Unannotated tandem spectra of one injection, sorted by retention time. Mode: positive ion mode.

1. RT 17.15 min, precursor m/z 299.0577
179.164 (5), 183.227 (11), 199.059 (34), 211.196 (5), 219.143 (6), 221.103 (10), 225.148 (5), 239.138 (14), 241.076 (11), 245.125 (9), 253.210 (36), 263.249 (33), 268.283 (8), 271.220 (6), 280.253 (16), 281.168 (68), 282.123 (8), 283.022 (100)

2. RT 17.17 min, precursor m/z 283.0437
95.084 (1), 97.100 (1), 104.991 (1), 105.031 (1), 109.099 (1), 123.115 (1), 133.084 (1), 135.114 (1), 149.130 (1), 191.178 (1), 205.098 (1), 247.239 (1), 265.213 (1), 265.252 (1), 266.016 (1), 267.016 (1), 283.044 (100)

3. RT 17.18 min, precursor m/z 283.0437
105.134 (7), 133.076 (4), 137.061 (3), 155.160 (4), 163.115 (4), 165.096 (3), 166.145 (3), 169.161 (3), 177.155 (8), 179.154 (3), 225.125 (5), 226.258 (3), 227.243 (3), 246.197 (3), 247.208 (23), 265.111 (100), 266.084 (10), 267.045 (8)

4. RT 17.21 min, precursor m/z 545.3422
184.033 (30), 325.204 (5), 354.291 (6), 385.250 (9), 405.369 (13), 407.464 (13), 459.945 (6), 471.320 (6), 485.243 (89), 486.396 (13), 487.385 (11), 489.245 (7), 501.166 (9), 510.052 (14), 526.419 (80), 527.403 (100), 528.287 (30), 536.955 (8)

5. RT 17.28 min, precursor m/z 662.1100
170.155 (18), 177.224 (1), 198.050 (100), 291.290 (2), 491.293 (1), 542.547 (1), 575.030 (6), 577.245 (3), 591.230 (2), 604.033 (1), 617.553 (8), 626.327 (1), 643.630 (2), 644.418 (5), 645.470 (3)

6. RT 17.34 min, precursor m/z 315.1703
117.052 (100), 121.108 (3), 193.091 (19), 195.083 (19), 219.104 (6), 237.193 (4), 297.142 (21)

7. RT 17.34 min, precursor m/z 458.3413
121.063 (71), 133.084 (94), 135.078 (2), 147.078 (13), 149.094 (2), 165.088 (81), 177.109 (16), 183.099 (2), 191.103 (2), 209.114 (36), 227.124 (10), 247.202 (31), 271.149 (8), 291.227 (42), 315.175 (100), 335.256 (4), 441.315 (6), 458.348 (13)

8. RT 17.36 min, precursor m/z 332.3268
91.053 (3), 119.084 (36), 136.110 (13), 212.234 (11), 214.249 (1), 240.265 (4), 290.244 (2), 332.326 (100)

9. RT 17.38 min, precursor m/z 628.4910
97.100 (6), 99.116 (2), 111.115 (5), 117.089 (10), 125.131 (2), 131.068 (3), 133.084 (100), 135.100 (2), 141.161 (1), 175.093 (1), 177.109 (25), 197.224 (1), 221.135 (2), 241.212 (2), 241.249 (2), 285.274 (3), 327.198 (1), 415.246 (2)

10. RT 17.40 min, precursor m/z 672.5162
97.100 (8), 111.115 (5), 117.089 (14), 131.068 (3), 133.084 (100), 145.062 (5), 159.078 (8), 177.109 (25), 184.072 (3), 202.045 (2), 214.870 (2), 241.209 (3), 299.138 (3), 419.154 (6), 475.223 (2), 497.256 (2), 528.763 (2), 531.956 (2)

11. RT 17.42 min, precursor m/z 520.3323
104.106 (32), 113.058 (14), 124.998 (1), 133.084 (2), 141.089 (1), 184.070 (100), 258.107 (1), 337.268 (2), 502.321 (6), 520.331 (7)

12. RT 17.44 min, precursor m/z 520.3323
113.039 (2), 183.936 (35), 255.100 (1), 315.172 (4), 341.108 (1), 373.292 (1), 430.177 (1), 435.912 (1), 443.394 (1), 460.268 (2), 461.743 (3), 475.304 (2), 485.146 (1), 492.969 (1), 502.348 (100), 503.300 (35), 504.094 (3), 511.898 (2)

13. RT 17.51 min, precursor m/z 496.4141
97.100 (6), 99.116 (1), 100.111 (2), 104.106 (3), 111.115 (5), 117.089 (6), 133.084 (100), 135.099 (1), 151.094 (2), 177.109 (18), 184.070 (13), 195.120 (4), 239.145 (3), 283.171 (3)

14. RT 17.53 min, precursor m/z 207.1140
91.053 (16), 128.060 (1), 129.068 (78), 178.075 (7), 179.083 (7), 192.090 (1), 207.114 (100)

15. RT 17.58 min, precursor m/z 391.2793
113.136 (23), 133.079 (2), 148.951 (75), 166.901 (19), 193.154 (3), 195.111 (7), 243.144 (2), 261.117 (19), 279.065 (100), 279.703 (1), 285.331 (2), 331.064 (2), 333.271 (2), 335.137 (4), 348.891 (2), 355.195 (1), 373.273 (12), 374.300 (4)

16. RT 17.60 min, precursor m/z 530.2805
91.053 (9), 95.084 (8), 103.038 (100), 105.068 (8), 107.084 (7), 117.068 (6), 119.084 (17), 121.099 (7), 131.084 (9), 133.099 (11), 147.115 (7), 157.047 (22), 171.114 (7), 203.176 (28), 225.109 (8), 269.222 (17), 330.274 (12), 389.262 (99)

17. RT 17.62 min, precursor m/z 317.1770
91.053 (13), 92.056 (10), 93.060 (2), 106.085 (5), 117.068 (90), 118.071 (100), 119.075 (28), 194.102 (1), 255.228 (2), 256.231 (1), 276.966 (2)

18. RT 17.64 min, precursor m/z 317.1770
105.084 (2), 117.013 (94), 118.024 (100), 119.032 (36), 121.154 (2), 122.105 (2), 123.110 (2), 193.060 (7), 194.125 (17), 195.073 (20), 196.129 (4), 197.137 (8), 221.118 (2), 255.146 (1), 271.317 (3), 273.167 (1), 289.293 (1), 299.223 (29)

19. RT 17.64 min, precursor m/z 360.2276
91.053 (7), 119.084 (88), 153.088 (4), 164.139 (4), 229.920 (35), 231.918 (14), 239.916 (8), 240.266 (18), 268.298 (4), 269.963 (18), 271.959 (8), 280.809 (7), 281.951 (5), 304.941 (5), 318.846 (5), 319.854 (13), 320.850 (100), 330.845 (18)

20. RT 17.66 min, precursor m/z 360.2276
164.124 (11), 207.189 (18), 220.927 (12), 222.278 (11), 240.299 (27), 263.041 (13), 301.018 (20), 302.154 (19), 304.162 (17), 315.207 (66), 317.165 (14), 318.149 (14), 318.991 (12), 325.367 (21), 328.307 (11), 342.313 (78), 343.313 (100), 346.296 (13)

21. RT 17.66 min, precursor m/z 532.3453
91.053 (2), 103.038 (11), 104.041 (3), 119.084 (1), 138.063 (1), 152.006 (1), 157.047 (2), 165.884 (1), 203.177 (2), 258.209 (1), 277.211 (2), 300.773 (1), 319.104 (3), 375.166 (100), 391.268 (5), 431.228 (85), 487.289 (33), 532.340 (6)

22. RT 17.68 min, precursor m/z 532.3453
375.268 (2), 389.242 (7), 390.291 (7), 391.287 (36), 431.248 (22), 487.241 (100), 488.373 (2), 497.218 (1), 506.784 (1), 514.211 (5), 515.279 (13), 523.913 (2)

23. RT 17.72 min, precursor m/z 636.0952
450.234 (1), 461.288 (1), 551.207 (2), 573.054 (3), 575.292 (8), 590.478 (1), 591.939 (2), 600.526 (3), 601.152 (33), 602.137 (1), 617.781 (7), 618.982 (100), 619.878 (2), 627.120 (1), 627.960 (3)

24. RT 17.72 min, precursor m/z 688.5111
95.084 (1), 97.100 (4), 99.115 (2), 111.115 (4), 113.131 (3), 117.089 (13), 123.115 (1), 131.068 (5), 133.084 (100), 135.099 (2), 169.193 (2), 175.093 (2), 177.109 (27), 213.219 (1), 221.135 (2), 257.243 (4), 265.160 (1), 301.270 (1)

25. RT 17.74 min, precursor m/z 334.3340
119.084 (16), 120.087 (21), 121.091 (6), 212.234 (2), 213.238 (5), 214.240 (4), 215.253 (1), 216.257 (1), 334.333 (100)

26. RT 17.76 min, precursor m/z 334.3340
119.067 (53), 120.101 (59), 121.090 (21), 152.133 (4), 212.257 (28), 213.180 (100), 214.182 (64), 216.276 (17), 216.988 (4), 276.301 (5), 289.271 (4), 293.149 (3), 298.179 (8), 302.110 (3), 316.273 (51), 317.292 (9), 323.968 (5), 325.226 (5)

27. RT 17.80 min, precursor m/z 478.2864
95.084 (3), 102.054 (2), 104.106 (48), 109.099 (2), 121.100 (1), 123.115 (1), 124.998 (6), 142.024 (1), 155.009 (2), 161.130 (1), 181.023 (12), 184.070 (20), 216.060 (1), 240.096 (20), 245.223 (2), 263.232 (3), 306.275 (5), 337.269 (100)

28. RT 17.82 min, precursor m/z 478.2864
240.057 (2), 263.295 (1), 337.290 (51), 417.250 (3), 418.384 (1), 460.291 (100), 461.284 (8)

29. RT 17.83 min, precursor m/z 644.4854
97.100 (4), 99.116 (3), 111.115 (4), 113.131 (2), 117.089 (13), 131.068 (5), 133.084 (100), 135.100 (1), 169.193 (3), 175.095 (1), 177.109 (29), 213.218 (2), 221.135 (3), 257.243 (4), 301.269 (2)

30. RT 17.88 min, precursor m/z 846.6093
489.270 (3), 511.281 (4), 562.228 (9), 564.404 (13), 582.286 (3), 605.678 (3), 639.776 (4), 660.818 (8), 661.705 (100), 716.481 (5), 742.399 (3), 748.838 (4), 759.496 (6), 786.271 (4), 811.474 (8), 818.573 (6), 824.471 (3), 828.542 (12)

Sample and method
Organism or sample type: Homo sapiens
MS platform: LTQ Orbitrap Velos
Study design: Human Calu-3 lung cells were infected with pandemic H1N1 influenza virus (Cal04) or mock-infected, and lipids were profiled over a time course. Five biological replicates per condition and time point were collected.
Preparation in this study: MPLEx chloroform/methanol extraction of cell monolayers; lipid (organic) phase analysed by LC-MS/MS on an LTQ Orbitrap Velos, positive mode, C18 (HSST3) column.
Treatment: pandemic H1N1 influenza virus (Cal04)
Strain: Calu-3
Extract: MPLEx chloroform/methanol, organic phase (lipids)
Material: cultured lung cells, lipid extract
Method: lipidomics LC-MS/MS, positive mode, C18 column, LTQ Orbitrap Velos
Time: 48 h
Dataset: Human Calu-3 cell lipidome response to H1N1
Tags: omics, lipidomics, H7N9
